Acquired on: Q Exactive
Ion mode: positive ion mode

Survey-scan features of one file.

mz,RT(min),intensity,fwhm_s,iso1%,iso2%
202.082,6.67,3.3e5,17,-,-
175.110,6.67,2.9e5,37,-,-
348.161,6.67,8.6e4,15,-,-
150.076,6.67,8.5e4,32,-,-
426.104,6.67,5.5e4,29,-,-
422.035,6.67,5.0e4,32,-,-
232.042,6.70,5.4e5,38,-,-
191.066,6.70,4.8e5,61,-,-
308.116,6.70,3.6e5,29,-,-
209.077,6.70,3.5e5,63,-,-
245.026,6.70,2.9e5,32,-,-
304.150,6.70,2.1e5,18,-,-
240.071,6.70,1.7e5,29,-,-
461.358,6.70,1.2e5,100,-,-
311.167,6.70,1.0e5,15,-,-
420.149,6.70,8.7e4,32,-,-
247.042,6.70,6.8e4,26,-,-
126.101,6.70,6.5e4,34,-,-
148.097,6.70,6.1e4,30,-,-
377.087,6.70,6.1e4,20,-,-
205.034,6.70,5.8e4,29,-,-
294.106,6.70,5.4e4,11,-,-
230.006,6.70,5.1e4,26,-,-
281.098,6.70,5.0e4,35,-,-
175.047,6.70,4.9e4,11,-,-
195.038,6.72,5.0e5,17,-,-
231.108,6.72,4.5e5,24,11,-
214.032,6.72,3.5e5,32,-,-
202.119,6.72,3.3e5,32,-,-
230.027,6.72,2.2e5,38,-,-
293.117,6.72,1.6e5,20,-,-
402.052,6.72,1.3e5,58,-,-
417.023,6.72,1.2e5,47,-,-
125.035,6.72,1.2e5,18,-,-
175.071,6.72,8.1e4,36,-,-
311.037,6.72,8.0e4,33,-,-
157.170,6.72,7.0e4,29,-,-
261.000,6.72,6.9e4,27,-,-
237.169,6.72,6.4e4,64,-,-
211.011,6.72,5.9e4,15,-,-
427.166,6.72,4.9e4,9,-,-
190.082,6.75,1.6e5,21,-,-
154.072,6.75,1.5e5,35,-,-
398.098,6.75,1.0e5,61,-,-
216.098,6.75,4.8e4,12,-,-
267.008,6.77,2.3e5,42,-,-
276.118,6.77,7.3e4,24,-,-
302.074,6.77,5.4e4,20,-,-
301.077,6.80,1.9e5,18,-,-
347.107,6.80,1.5e5,41,25,79
163.071,6.80,1.3e5,21,-,-
246.108,6.80,9.3e4,49,-,-
159.151,6.80,7.2e4,15,-,-
287.127,6.80,6.4e4,21,-,-
400.053,6.82,2.2e5,45,-,-
306.098,6.82,1.4e5,20,-,-
162.998,6.82,7.7e4,48,-,-
325.123,6.82,6.7e4,47,-,-
320.078,6.82,5.6e4,30,-,-
309.118,6.82,5.0e4,15,-,-
156.040,6.82,4.9e4,12,-,-
296.148,6.85,1.9e5,14,-,-
290.134,6.85,1.8e5,11,-,-
127.050,6.85,1.4e5,21,-,-
406.133,6.85,6.5e4,9,-,-
332.133,6.85,6.3e4,14,-,-
293.097,6.87,3.4e5,23,-,-
194.118,6.87,1.9e5,82,-,-
497.127,6.87,1.2e5,61,-,-
309.129,6.87,9.6e4,12,-,-
412.147,6.87,7.4e4,11,-,-
337.104,6.87,6.7e4,48,-,-
423.031,6.90,1.8e5,44,-,-
455.057,6.90,1.7e5,35,-,-
315.142,6.90,1.1e5,14,-,-
528.173,6.90,1.1e5,15,-,-
534.187,6.90,1.1e5,15,-,-
244.079,6.90,1.0e5,24,-,-
291.118,6.90,6.6e4,12,-,-
471.031,6.90,5.3e4,21,-,-
470.151,6.90,5.0e4,18,-,-
72.081,6.92,4.9e5,20,-,-
466.118,6.92,1.8e5,48,-,-
449.049,6.92,1.3e5,42,-,-
103.039,6.92,1.1e5,24,-,-
196.022,6.92,9.8e4,15,-,-
222.116,6.92,5.8e4,30,-,-
297.132,6.92,5.7e4,11,-,-
102.066,6.92,5.4e4,17,-,-
116.064,6.95,1.2e5,24,-,-
168.077,6.95,8.0e4,16,-,-
303.118,6.95,7.6e4,18,-,-
339.150,6.95,6.7e4,27,-,-
157.134,6.95,5.9e4,24,-,-
428.138,6.95,4.9e4,23,-,-
123.097,6.97,2.0e5,18,-,-
502.160,6.97,1.1e5,17,-,-
496.146,6.97,9.7e4,27,-,-
255.008,6.97,8.1e4,15,-,-
184.145,6.97,6.9e4,12,-,-
404.118,7.00,2.4e5,13,-,-
116.065,7.00,1.8e5,21,-,-
177.088,7.00,1.2e5,13,-,-
232.093,7.00,9.8e4,23,-,-
186.095,7.00,6.9e4,33,-,-
188.114,7.00,5.9e4,32,-,-
721.505,7.00,5.3e4,38,-,-
152.047,7.00,5.2e4,48,-,-
289.102,7.02,5.4e5,19,13,-
295.116,7.02,9.3e4,18,-,-
122.079,7.02,8.2e4,16,-,-
181.033,7.02,5.9e4,21,-,-
236.998,7.02,5.1e4,10,-,-
164.092,7.02,5.0e4,24,-,-
116.066,7.05,5.4e5,13,-,-
161.165,7.05,1.5e5,32,-,-
367.093,7.05,1.3e5,38,-,-
469.146,7.05,1.3e5,22,-,-
413.141,7.05,1.1e5,12,-,-
245.124,7.05,1.1e5,18,-,-
132.095,7.05,8.1e4,18,-,-
174.998,7.05,7.8e4,23,-,-
306.129,7.05,7.7e4,27,-,-
198.087,7.05,7.4e4,12,-,-
159.186,7.05,6.8e4,37,-,-
526.203,7.05,6.0e4,20,-,-
329.096,7.05,5.7e4,30,-,-
121.081,7.07,5.3e5,9,-,-
526.157,7.07,4.5e5,18,20,-
508.146,7.07,2.9e5,18,28,-
181.028,7.07,2.8e5,24,-,-
527.200,7.07,2.5e5,19,22,-
173.201,7.07,2.2e5,60,-,-
525.161,7.07,1.4e5,18,-,-
294.132,7.07,1.2e5,25,-,-
509.189,7.07,1.1e5,15,-,-
532.171,7.07,1.0e5,19,-,-
389.166,7.07,8.2e4,19,-,-
130.123,7.07,6.9e4,18,-,-
194.048,7.07,6.8e4,10,-,-
333.172,7.07,6.5e4,12,-,-
262.075,7.07,5.4e4,30,-,-
256.175,7.07,4.9e4,12,-,-
226.122,7.10,4.8e5,21,-,-
220.094,7.10,3.0e5,13,-,-
495.174,7.10,3.0e5,36,24,-
179.035,7.10,1.8e5,16,-,-
335.157,7.10,1.5e5,12,-,-
158.092,7.10,1.3e5,13,-,-
228.086,7.10,1.2e5,15,-,-
331.063,7.10,1.2e5,21,-,-
167.048,7.10,1.1e5,36,-,-
494.177,7.10,1.1e5,13,-,-
500.066,7.10,9.9e4,9,-,-
101.107,7.10,6.4e4,21,-,-
641.219,7.10,5.9e4,7,-,-
196.004,7.10,5.2e4,13,-,-
481.114,7.10,4.9e4,7,-,-
283.132,7.12,4.1e5,21,-,-
327.158,7.12,3.6e5,19,19,-
270.148,7.12,3.5e5,29,-,-
206.077,7.12,2.5e5,24,-,-
176.139,7.12,2.1e5,41,-,-
517.037,7.12,1.2e5,13,-,-
71.068,7.12,1.2e5,24,-,-
116.079,7.12,1.2e5,7,-,-
231.134,7.12,1.1e5,12,-,-
140.002,7.12,1.1e5,33,-,-
222.055,7.12,9.4e4,24,-,-
206.115,7.12,8.0e4,12,-,-
457.303,7.12,6.9e4,38,-,-
170.081,7.12,4.8e4,19,-,-
501.063,7.15,3.4e5,13,-,-
493.132,7.15,1.4e5,15,-,-
199.001,7.15,1.3e5,27,-,-
124.024,7.15,1.2e5,25,-,-
166.051,7.15,1.1e5,18,-,-
593.147,7.15,7.9e4,7,-,-
615.207,7.15,6.9e4,9,-,-
225.033,7.15,5.9e4,16,-,-
160.133,7.15,5.6e4,31,-,-
163.111,7.15,5.1e4,19,-,-
594.144,7.17,3.6e5,12,21,-
219.019,7.17,2.9e5,18,-,-
573.205,7.17,2.8e5,10,-,-
571.164,7.17,1.7e5,10,-,-
467.150,7.17,1.6e5,10,-,-
609.193,7.17,1.5e5,15,-,-
500.144,7.17,1.5e5,13,-,-
460.073,7.17,1.4e5,10,-,-
495.055,7.17,1.4e5,15,-,-
221.017,7.17,1.3e5,18,-,-
555.194,7.17,1.2e5,9,-,-
289.145,7.17,1.1e5,19,-,-
437.120,7.17,1.1e5,13,-,-
238.128,7.17,1.0e5,6,-,-
600.158,7.17,9.1e4,7,-,-
270.097,7.17,8.6e4,13,-,-
310.113,7.17,5.8e4,12,-,-
440.057,7.17,5.4e4,29,-,-
